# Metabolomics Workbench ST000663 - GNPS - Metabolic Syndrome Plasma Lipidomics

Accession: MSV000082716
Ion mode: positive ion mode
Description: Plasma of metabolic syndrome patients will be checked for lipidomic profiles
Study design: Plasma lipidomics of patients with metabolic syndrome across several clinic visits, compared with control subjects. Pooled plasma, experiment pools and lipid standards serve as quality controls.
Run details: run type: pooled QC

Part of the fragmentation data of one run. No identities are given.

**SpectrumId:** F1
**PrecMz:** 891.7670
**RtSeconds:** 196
	831.5110 (100)
	607.4839 (73)
	873.5676 (58)
	184.0741 (56)
	891.7570 (48)
	323.2352 (42)
	855.5449 (41)
	547.4410 (38)
	813.4874 (33)
	625.5012 (26)
	607.5052 (22)
	547.3052 (22)
	795.4721 (20)
	787.4982 (19)
	813.5236 (13)
	547.3448 (11)
	323.2167 (10)
	831.5829 (10)

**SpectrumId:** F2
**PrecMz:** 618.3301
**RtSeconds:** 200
	618.3227 (100)
	583.0985 (21)
	505.0801 (7)
	161.1407 (4)

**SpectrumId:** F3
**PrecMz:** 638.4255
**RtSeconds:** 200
	527.0109 (100)
	603.0790 (69)
	543.0457 (48)
	638.4293 (44)
	448.9626 (34)
	465.0000 (34)
	466.9720 (32)
	386.9500 (20)
	464.0026 (14)
	545.0284 (14)
	582.2877 (10)
	621.0770 (8)
	388.9296 (8)
	447.9519 (6)
	403.9657 (6)
	390.9892 (5)
	197.0817 (5)
	59.0624 (5)

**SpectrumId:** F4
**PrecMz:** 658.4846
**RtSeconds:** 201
	623.1602 (100)
	545.1142 (70)
	658.4907 (65)
	483.3680 (61)
	551.1289 (54)
	623.1450 (29)
	623.4564 (29)
	453.3658 (20)
	641.3489 (18)
	135.0597 (18)
	467.3722 (15)
	400.9802 (14)
	473.0774 (13)
	477.0558 (10)
	367.2143 (9)
	145.0926 (6)
	388.9727 (5)

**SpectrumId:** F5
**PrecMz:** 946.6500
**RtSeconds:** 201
	602.3545 (100)
	602.3234 (5)
	602.4800 (3)
	824.3274 (3)

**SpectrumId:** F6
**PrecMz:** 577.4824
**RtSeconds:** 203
	577.4738 (100)
	542.0698 (34)
	559.4783 (28)
	559.4512 (25)
	532.2762 (24)
	482.0421 (17)
	575.6111 (13)
	466.0091 (9)
	391.3672 (8)
	343.9872 (7)
	478.3869 (7)
	403.0328 (5)
	135.0637 (3)
	81.0764 (2)
	197.0829 (2)

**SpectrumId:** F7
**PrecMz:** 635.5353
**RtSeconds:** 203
	635.5393 (100)
	355.2168 (40)
	531.2364 (22)
	600.4199 (17)
	582.4031 (11)
	373.2108 (7)
	582.3861 (6)
	582.4202 (6)
	564.4059 (6)
	59.0593 (4)

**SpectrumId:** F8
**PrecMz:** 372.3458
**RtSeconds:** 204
	372.3512 (100)
	355.1117 (33)
	116.1029 (19)
	297.2800 (18)
	355.0957 (14)
	73.0266 (11)
	165.0719 (10)
	98.0972 (9)
	98.1130 (3)

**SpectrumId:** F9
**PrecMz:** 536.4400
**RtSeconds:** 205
	478.3929 (100)
	536.4420 (93)
	460.3671 (22)
	442.3657 (17)
	281.0539 (12)
	460.3849 (11)
	59.0619 (9)
	503.1218 (9)
	176.0755 (9)
	120.0878 (9)
	460.4037 (6)
	416.2783 (5)
	140.0676 (3)

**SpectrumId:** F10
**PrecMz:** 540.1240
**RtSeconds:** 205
	400.9833 (100)
	489.0463 (94)
	505.0844 (79)
	523.0970 (76)
	415.0346 (45)
	540.1214 (36)
	326.9615 (14)
	207.0347 (13)
	341.0217 (9)
	341.0074 (8)
	297.0926 (8)
	223.0712 (7)
	431.0626 (7)
	357.0504 (6)
	267.0188 (5)
	73.0459 (5)
	149.0506 (4)
	331.9581 (4)

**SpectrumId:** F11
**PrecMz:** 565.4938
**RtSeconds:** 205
	478.3918 (100)
	565.4871 (65)
	460.3806 (18)
	530.1785 (15)
	356.0706 (14)
	88.1119 (11)
	140.0676 (8)
	388.9825 (6)
	563.4277 (6)
	548.1262 (6)
	355.0810 (5)
	356.0537 (5)
	268.0048 (3)
	442.3539 (3)
	442.3717 (3)
	424.3567 (3)

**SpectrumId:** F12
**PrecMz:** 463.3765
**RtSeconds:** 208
	445.3698 (100)
	238.1656 (51)
	177.0926 (41)
	237.1624 (33)
	446.1136 (22)
	341.0162 (16)
	209.1163 (15)
	238.1772 (15)
	446.2850 (13)
	428.3541 (13)
	175.1097 (13)
	203.1027 (12)
	399.3523 (8)
	135.0841 (7)
	399.3678 (6)
	430.0696 (4)
	384.9525 (4)

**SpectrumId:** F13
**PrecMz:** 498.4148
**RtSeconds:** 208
	463.3761 (100)
	445.3629 (54)
	177.0869 (18)
	139.0751 (8)
	399.3745 (8)
	417.3717 (7)
	385.3417 (7)
	427.3499 (7)
	445.3864 (7)
	390.9793 (6)
	375.2822 (6)
	481.3654 (5)
	403.3559 (4)
	399.3430 (4)
	165.0542 (4)
	347.2920 (4)
	445.4097 (3)
	372.9749 (3)

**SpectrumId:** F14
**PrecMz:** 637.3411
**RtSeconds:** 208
	637.3328 (100)
	526.0162 (64)
	542.0481 (48)
	464.0063 (45)
	581.2767 (21)
	602.0807 (20)
	447.9728 (17)
	385.9529 (17)
	462.9921 (13)
	353.1844 (11)
	402.9601 (10)
	577.3700 (9)
	525.0170 (8)
	581.2192 (7)
	525.2176 (7)
	465.9886 (7)
	463.0070 (7)
	544.0361 (7)

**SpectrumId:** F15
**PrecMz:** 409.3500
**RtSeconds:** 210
	149.0224 (100)
	150.0255 (75)
	392.2855 (75)
	409.3502 (57)
	167.0332 (28)
	168.0331 (22)
	280.1613 (19)
	391.2844 (12)
	392.3445 (10)
	71.0846 (4)

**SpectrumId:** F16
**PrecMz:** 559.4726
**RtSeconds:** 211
	559.4751 (100)
	93.0685 (2)

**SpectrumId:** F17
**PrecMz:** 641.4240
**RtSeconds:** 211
	219.1728 (100)
	641.4182 (52)
	606.1793 (19)
	546.0549 (17)
	384.1292 (11)
	430.0955 (10)
	163.1109 (8)
	606.2031 (8)
	581.3640 (8)
	545.0286 (7)
	219.1932 (7)
	457.1532 (7)
	475.1841 (3)
	458.3867 (3)
	383.1211 (3)

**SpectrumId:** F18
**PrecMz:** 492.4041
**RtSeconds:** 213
	102.1274 (100)
	475.2921 (39)
	363.1667 (38)
	419.2364 (27)
	492.3971 (21)
	251.0409 (12)
	307.1190 (9)
	432.2367 (3)
	60.0820 (3)

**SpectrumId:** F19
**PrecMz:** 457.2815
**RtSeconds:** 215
	323.2334 (100)
	341.2331 (35)
	293.1019 (8)
	173.0417 (6)
	415.2637 (5)
	397.2581 (5)
	397.3144 (5)
	285.1719 (4)

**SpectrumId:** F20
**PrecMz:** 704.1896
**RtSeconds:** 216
	355.0724 (100)
	429.0864 (42)
	223.0647 (31)
	371.1038 (29)
	281.0524 (24)
	704.1992 (23)
	669.1530 (12)
	297.0828 (10)
	539.0739 (8)
	266.9985 (8)
	445.1141 (8)
	371.0931 (7)
	341.0174 (7)
	687.1756 (6)
	225.0407 (5)
	373.0873 (5)

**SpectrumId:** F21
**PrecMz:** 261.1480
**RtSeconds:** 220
	98.9760 (100)
	160.0328 (41)
	99.9775 (40)
	159.9973 (36)
	158.9966 (29)
	261.1490 (26)
	141.0068 (24)
	201.0582 (23)
	159.0281 (15)
	158.0090 (10)
	140.0022 (10)
	177.0119 (5)
	177.0345 (5)
	159.9781 (5)

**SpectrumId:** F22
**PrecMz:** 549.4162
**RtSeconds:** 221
	549.4131 (100)
	489.2483 (66)
	532.2748 (41)
	317.1039 (36)
	507.2558 (34)
	532.1495 (33)
	335.1135 (32)
	540.8995 (29)
	516.1279 (24)
	377.1271 (19)
	356.0764 (14)
	119.0825 (14)
	204.9789 (11)
	414.7716 (10)
	532.1890 (10)
	222.9894 (10)
	177.1151 (9)
	531.4498 (9)

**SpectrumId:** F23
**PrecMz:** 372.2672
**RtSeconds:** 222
	372.2670 (100)
	235.1485 (60)
	119.0851 (25)
	355.1115 (22)
	220.1254 (12)
	355.2097 (9)
	311.3011 (8)
	249.1627 (4)
	205.1028 (3)
	327.2008 (3)
	311.2829 (2)

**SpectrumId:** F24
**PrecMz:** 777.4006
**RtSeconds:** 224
	760.3741 (100)
	704.3113 (85)
	777.3961 (43)
	648.2408 (17)
	742.1768 (11)
	542.2093 (11)
	592.1845 (9)
	486.1400 (8)
	163.1098 (6)
	542.1923 (6)
	430.0779 (5)
	219.1769 (4)
	656.3151 (3)
	419.4037 (3)
	297.1318 (3)

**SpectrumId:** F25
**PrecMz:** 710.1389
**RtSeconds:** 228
	537.0142 (100)
	615.0646 (52)
	599.0275 (51)
	135.0612 (36)
	710.1368 (29)
	675.1046 (21)
	693.1030 (16)
	197.0770 (15)
	603.0518 (14)
	555.0403 (13)
	462.9979 (12)
	525.0132 (8)
	520.9834 (5)
	675.0754 (5)
	464.9758 (4)
	615.0124 (4)
	525.0379 (3)

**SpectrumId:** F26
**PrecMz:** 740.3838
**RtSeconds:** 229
	627.0862 (100)
	382.2950 (35)
	476.9951 (33)
	705.4243 (23)
	381.2941 (23)
	413.2576 (22)
	627.0458 (22)
	555.0558 (21)
	549.1034 (20)
	626.0831 (16)
	88.1141 (14)
	705.2181 (12)
	462.9573 (9)
	551.0083 (5)

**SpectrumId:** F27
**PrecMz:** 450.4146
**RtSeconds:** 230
	341.0525 (100)
	59.0627 (83)
	347.3134 (82)
	433.3861 (51)
	415.3438 (33)
	281.0565 (27)
	267.0005 (20)
	133.0822 (20)
	285.0132 (18)
	267.0387 (16)
	151.0954 (15)
	415.3621 (13)
	433.1498 (12)
	268.9861 (9)
	299.0564 (8)
	341.0222 (8)
	252.9920 (7)
	415.3817 (7)

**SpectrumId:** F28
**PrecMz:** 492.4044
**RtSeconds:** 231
	102.1281 (100)
	492.4037 (41)
	475.2989 (35)
	363.1719 (31)
	419.2364 (22)
	251.0456 (15)
	307.1110 (14)

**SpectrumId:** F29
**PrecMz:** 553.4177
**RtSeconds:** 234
	553.4141 (100)
	59.0626 (21)
	474.9928 (19)
	535.4740 (9)
	135.0603 (4)
	491.2597 (4)
	489.4939 (4)
	356.0570 (3)
	489.4549 (2)
	75.0240 (2)

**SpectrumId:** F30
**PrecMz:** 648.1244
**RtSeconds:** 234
	475.0016 (100)
	537.0168 (84)
	553.0474 (55)
	613.0867 (53)
	135.0612 (33)
	462.9946 (27)
	525.0294 (11)
	493.0127 (10)
	631.1058 (9)
	481.0097 (8)
	73.0485 (6)
	458.9740 (5)
	631.0703 (5)
	400.9985 (4)
	464.9931 (4)
	462.3925 (4)
	617.7591 (3)
	613.1235 (3)

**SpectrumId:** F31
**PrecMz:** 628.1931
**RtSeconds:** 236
	355.0695 (100)
	371.1009 (85)
	223.0631 (33)
	445.1197 (32)
	628.1931 (31)
	281.0508 (23)
	341.0175 (21)
	429.0879 (20)
	266.9990 (19)
	297.0822 (11)
	593.1566 (9)
	285.0090 (7)
	611.1669 (7)
	207.0317 (6)
	299.0609 (5)
	359.0284 (5)
	241.0736 (4)
	225.0420 (4)

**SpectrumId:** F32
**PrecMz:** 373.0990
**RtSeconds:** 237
	357.0658 (100)
	373.1024 (38)
	270.9702 (12)
	73.0477 (12)
	268.9967 (4)

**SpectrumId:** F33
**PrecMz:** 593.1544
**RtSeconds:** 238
	355.0706 (100)
	281.0480 (34)
	266.9977 (29)
	577.1418 (21)
	355.0526 (16)
	221.0852 (15)
	593.1590 (14)
	400.9889 (6)

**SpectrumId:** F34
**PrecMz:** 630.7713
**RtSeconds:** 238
	373.0989 (100)
	357.0675 (99)
	355.0696 (58)
	371.1003 (54)
	356.0703 (41)
	372.1013 (37)
	447.1172 (33)
	223.0626 (29)
	431.0875 (21)
	268.9953 (19)
	343.0157 (19)
	283.0477 (18)
	225.0603 (18)
	266.9990 (17)
	281.0515 (17)
	595.1544 (12)
	341.0175 (10)
	299.0750 (10)

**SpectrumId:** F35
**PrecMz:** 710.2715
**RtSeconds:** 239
	537.0200 (100)
	599.0292 (53)
	710.2702 (46)
	615.0632 (38)
	650.1111 (37)
	135.0622 (29)
	197.0780 (15)
	675.0992 (14)
	100.1111 (11)
	525.0145 (7)
	555.0262 (7)
	463.0013 (6)
	693.1285 (4)
	536.9653 (4)
	525.0378 (3)
	693.0684 (3)
	603.0626 (3)
	520.9825 (3)

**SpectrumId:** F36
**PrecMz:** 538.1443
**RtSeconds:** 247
	223.0634 (100)
	281.0518 (97)
	521.1172 (46)
	299.0586 (43)
	538.1463 (32)
	207.0307 (28)
	225.0433 (24)
	297.0815 (21)
	503.0988 (11)
	415.0315 (9)
	341.0204 (6)
	431.0782 (5)
	503.1324 (5)
	267.0110 (3)

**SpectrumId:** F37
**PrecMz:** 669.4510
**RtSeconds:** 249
	219.1730 (100)
	652.3715 (44)
	669.4577 (43)
	596.3655 (30)
	279.0898 (25)
	237.1624 (21)
	238.1670 (17)
	416.2126 (11)
	59.0629 (11)
	119.0857 (9)
	633.4282 (7)
	413.1909 (6)
	283.2657 (6)
	120.0882 (5)
	235.1471 (5)
	414.1944 (4)
	596.3910 (4)
	279.1612 (4)

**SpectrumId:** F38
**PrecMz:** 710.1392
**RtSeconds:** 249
	537.0165 (100)
	599.0347 (74)
	710.1357 (57)
	135.0616 (38)
	615.0685 (30)
	197.0784 (19)
	693.1054 (18)
	675.1093 (16)
	525.0167 (14)
	462.9985 (12)
	555.0283 (10)
	675.0855 (8)
	520.9835 (7)
	75.0277 (4)
	603.0787 (3)

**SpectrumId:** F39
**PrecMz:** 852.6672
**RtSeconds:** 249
	462.3926 (100)
	444.3841 (72)
	852.6679 (21)
	427.3607 (7)
	460.9239 (4)
	417.3690 (4)
	355.0676 (4)
	166.0874 (3)

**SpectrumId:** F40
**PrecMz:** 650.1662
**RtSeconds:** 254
	650.1674 (100)
	477.0488 (96)
	539.0670 (90)
	135.0613 (78)
	555.0991 (49)
	326.9652 (43)
	388.9811 (41)
	197.0765 (28)
	539.0092 (27)
	633.1370 (22)
	615.0815 (19)
	555.0563 (17)
	476.9989 (16)
	539.0370 (11)
	465.0448 (10)
	615.1375 (10)
	344.9770 (10)
	477.0886 (9)

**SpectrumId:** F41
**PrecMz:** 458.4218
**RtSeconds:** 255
	88.1124 (100)
	441.3381 (89)
	398.2931 (64)
	416.3053 (61)
	458.4165 (42)
	441.2709 (15)
	133.0637 (8)
	133.1003 (4)

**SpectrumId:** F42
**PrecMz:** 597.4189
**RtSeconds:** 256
	597.4174 (100)
	580.4878 (17)
	562.4854 (8)
	317.1910 (6)
	562.5316 (4)
	319.1953 (4)
	544.4801 (4)
	335.1930 (3)
	326.9679 (3)
	357.0530 (3)
	334.1976 (3)
	526.4752 (2)
	433.2658 (1)

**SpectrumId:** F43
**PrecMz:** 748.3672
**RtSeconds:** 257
	220.1788 (100)
	219.1744 (90)
	748.3567 (59)
	713.0975 (59)
	623.0472 (33)
	341.0966 (31)
	460.9442 (23)
	378.1756 (20)
	713.2114 (18)
	221.1824 (12)
	474.9925 (11)
	583.2499 (10)
	203.1392 (9)
	184.0758 (9)
	489.0768 (9)
	164.1132 (8)
	400.9771 (8)
	222.1838 (8)

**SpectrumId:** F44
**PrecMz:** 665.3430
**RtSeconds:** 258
	237.1618 (100)
	119.0854 (100)
	133.0629 (67)
	411.1882 (53)
	429.1810 (49)
	441.1973 (43)
	554.0468 (38)
	492.0490 (35)
	531.2725 (26)
	279.1233 (23)
	545.2504 (21)
	195.1124 (21)
	491.0281 (20)
	432.0843 (19)
	656.4917 (18)
	325.1177 (16)
	505.5369 (15)
	261.1053 (15)

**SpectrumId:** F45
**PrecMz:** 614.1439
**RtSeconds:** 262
	614.1458 (100)
	579.1026 (49)
	489.0546 (42)
	563.0779 (39)
	597.1224 (37)
	400.9863 (30)
	415.0333 (20)
	505.0891 (15)
	223.0607 (15)
	475.0162 (14)
	341.0147 (14)
	326.9661 (12)
	431.0598 (10)
	357.0543 (9)
	597.1927 (8)
	281.0480 (7)
	225.0398 (7)
	474.9894 (7)

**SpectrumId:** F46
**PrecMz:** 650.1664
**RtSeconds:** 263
	539.0754 (100)
	650.1684 (81)
	135.0615 (71)
	477.0471 (56)
	326.9752 (55)
	477.0681 (42)
	388.9825 (38)
	197.0839 (36)
	184.0759 (22)
	344.9674 (18)
	135.0781 (15)
	539.0538 (11)
	539.0220 (7)
	86.0965 (6)

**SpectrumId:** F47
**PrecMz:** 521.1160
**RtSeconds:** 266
	281.0506 (100)
	223.0624 (87)
	207.0332 (35)
	225.0431 (29)
	299.0628 (29)
	503.1070 (18)
	297.0802 (16)
	521.1171 (14)
	503.3579 (6)
	461.0028 (6)
	190.9996 (5)
	178.1134 (4)
	177.0545 (4)

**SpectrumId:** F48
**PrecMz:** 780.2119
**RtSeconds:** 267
	780.2099 (100)
	355.0697 (31)
	371.1055 (28)
	373.1010 (27)
	429.0904 (20)
	357.0629 (20)
	431.0885 (12)
	430.0873 (12)
	356.0667 (12)
	447.1063 (8)
	224.0659 (7)
	355.0830 (7)
	225.0414 (6)
	223.0650 (6)
	301.0528 (5)
	282.0576 (5)
	729.7403 (4)
	446.1080 (4)

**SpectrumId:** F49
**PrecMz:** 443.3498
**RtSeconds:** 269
	357.0223 (100)
	172.9744 (97)
	383.0071 (83)
	339.0020 (78)
	262.9008 (69)
	218.9021 (63)
	339.0267 (58)
	130.9377 (48)
	190.9867 (44)
	172.9409 (23)
	112.9185 (11)

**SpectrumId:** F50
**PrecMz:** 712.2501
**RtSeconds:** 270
	601.0304 (100)
	539.0206 (67)
	677.2093 (64)
	695.1229 (32)
	617.0793 (29)
	617.0580 (27)
	135.0616 (25)
	197.0783 (23)
	529.1736 (21)
	381.1369 (16)
	589.0269 (16)
	538.0175 (14)
	527.0161 (14)
	198.0803 (12)
	503.1161 (12)
	677.0931 (12)
	355.0739 (11)
	473.1621 (11)

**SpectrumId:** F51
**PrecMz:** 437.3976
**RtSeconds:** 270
	256.9631 (100)
	274.9738 (76)
	392.2855 (61)
	149.0238 (34)
	377.2904 (16)
	88.1117 (16)
	150.0265 (14)
	377.0616 (11)
	98.9760 (8)
	419.3433 (6)

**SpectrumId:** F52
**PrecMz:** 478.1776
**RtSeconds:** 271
	355.0695 (100)
	371.1008 (94)
	88.1132 (82)
	281.0515 (68)
	297.0805 (42)
	478.1749 (33)
	299.0564 (25)
	223.0623 (24)
	221.0824 (23)
	225.0460 (11)
	207.0337 (11)
	267.0046 (9)
	73.0487 (8)
	209.0062 (8)
	248.9802 (6)
	265.0209 (5)
	469.0319 (5)
	285.0134 (4)

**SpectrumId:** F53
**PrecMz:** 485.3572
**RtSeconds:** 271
	485.3562 (100)
	276.9864 (4)
	351.2524 (3)
	214.9858 (1)
	172.9340 (1)
	170.9668 (1)
	365.0174 (1)
	154.9295 (1)

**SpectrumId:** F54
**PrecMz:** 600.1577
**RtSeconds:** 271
	400.9838 (100)
	489.0514 (86)
	600.1570 (67)
	505.0733 (37)
	223.0641 (22)
	493.0714 (21)
	415.0325 (18)
	477.0528 (18)
	283.0238 (14)
	415.0639 (10)
	384.9513 (10)
	266.9997 (10)
	326.9598 (9)
	207.0281 (7)
	343.0613 (6)
	297.0840 (5)
	505.1133 (5)
	149.0402 (4)

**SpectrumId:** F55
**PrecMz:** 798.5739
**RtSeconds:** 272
	798.5624 (100)
	780.5490 (85)
	391.2834 (76)
	184.0727 (25)
	149.0219 (16)
	279.1594 (9)
	167.0332 (6)
	261.1493 (3)

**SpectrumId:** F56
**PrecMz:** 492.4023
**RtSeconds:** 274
	102.1283 (100)
	475.2968 (46)
	363.1711 (29)
	492.4028 (24)
	307.1081 (19)
	419.2384 (17)
	251.0455 (11)
	401.9836 (4)

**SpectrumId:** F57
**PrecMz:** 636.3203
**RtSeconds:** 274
	619.2847 (100)
	507.1702 (39)
	619.3055 (31)
	563.2437 (22)
	223.0521 (13)
	636.3113 (11)
	429.0833 (6)

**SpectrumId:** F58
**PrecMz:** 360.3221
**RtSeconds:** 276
	360.3201 (100)
	163.0735 (63)
	105.0334 (15)
	343.1054 (6)
	232.9636 (4)
	343.1502 (4)
	237.1575 (3)
	214.9661 (3)
	196.9462 (3)
	343.1725 (3)
	240.9817 (2)

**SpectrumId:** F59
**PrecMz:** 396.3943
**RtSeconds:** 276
	379.2112 (100)
	149.0205 (54)
	59.0652 (26)
	101.0542 (22)
	261.1396 (16)
	113.1308 (13)
	187.9194 (10)
	119.0702 (5)
	261.1589 (4)

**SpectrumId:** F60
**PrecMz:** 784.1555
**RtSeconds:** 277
	611.0374 (100)
	784.1523 (37)
	460.9469 (26)
	522.9664 (16)
	135.0634 (11)
	673.0694 (6)
	689.0761 (5)
	749.1046 (5)
	677.0654 (4)
	661.0616 (4)
	629.0404 (3)
	584.9763 (3)
